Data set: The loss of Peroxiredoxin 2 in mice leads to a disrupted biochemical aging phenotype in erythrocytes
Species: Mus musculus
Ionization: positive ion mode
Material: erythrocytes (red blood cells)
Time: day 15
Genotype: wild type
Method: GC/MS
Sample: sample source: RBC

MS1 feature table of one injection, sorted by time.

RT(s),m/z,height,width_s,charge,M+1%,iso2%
1070,163.1,7.4e4,1,-,-,-
1070,269.1,7.5e4,1,-,-,-
1071,239.2,6.0e4,1,-,-,-
1071,324.7,9.9e4,4,-,-,-
1071,253.1,8.7e4,1,-,-,-
1071,57.1,7.1e4,1,-,-,-
1071,343.1,1.3e5,2,-,-,-
1071,327.1,1.3e5,6,-,-,-
1071,177.3,1.0e5,1,-,-,-
1071,132.4,9.7e4,2,-,-,-
1071,71.7,7.1e4,2,-,-,-
1071,55.1,6.5e4,1,-,-,-
1071,135.1,1.0e5,5,-,-,-
1071,326.2,8.9e4,4,-,-,-
1071,340.1,7.3e4,1,-,-,-
1071,354.3,6.6e4,2,-,-,-
1072,205.2,1.9e5,3,-,-,-
1072,117.1,8.6e4,6,-,-,-
1072,162.8,6.0e4,3,-,-,-
1072,146.0,7.2e4,2,-,-,-
1073,354.9,1.2e5,4,-,-,-
1073,71.1,7.0e4,4,-,-,-
1073,55.2,8.0e4,1,-,-,-
1073,269.1,6.7e4,2,-,-,-
1073,87.1,6.4e4,4,-,-,-
1073,115.3,6.9e4,2,-,-,-
1073,339.1,6.3e4,1,-,-,-
1073,134.5,6.7e4,2,-,-,-
1073,203.1,6.4e4,5,-,-,-
1073,174.9,6.3e4,1,-,-,-
1074,87.3,7.6e4,2,-,-,-
1074,401.2,7.8e4,2,1,36,-
1075,220.9,1.2e5,1,-,-,-
1075,97.4,6.4e4,2,-,-,-
1075,265.0,1.6e5,6,-,-,-
1075,265.2,1.0e5,3,-,-,-
1075,118.9,6.3e4,2,-,-,-
1076,324.2,6.6e4,1,-,-,-
1076,279.9,8.6e4,2,-,-,-
1076,223.1,6.7e4,3,-,-,-
1076,205.6,1.4e5,4,-,-,-
1076,266.2,7.2e4,3,-,-,-
1076,197.1,7.2e4,2,-,-,-
1077,54.9,7.1e4,2,-,-,-
1077,134.3,7.4e4,1,-,-,-
1077,356.2,8.4e4,4,-,-,-
1077,400.8,6.0e4,1,-,-,-
1077,197.3,7.0e4,2,-,-,-
1078,97.0,6.8e4,1,-,-,-
1078,85.2,6.2e4,1,-,-,-
1078,264.1,6.9e4,1,-,-,-
1078,95.6,1.7e5,2,-,-,-
1078,324.7,1.1e5,2,-,-,-
1078,163.0,8.4e4,1,-,-,-
1079,76.7,6.8e4,3,-,-,-
1079,343.1,1.2e5,5,-,-,-
1079,194.0,7.8e4,2,-,-,-
1080,278.8,6.4e4,1,-,-,-
1080,428.8,9.3e4,3,-,-,-
1080,431.3,6.5e4,2,-,-,-
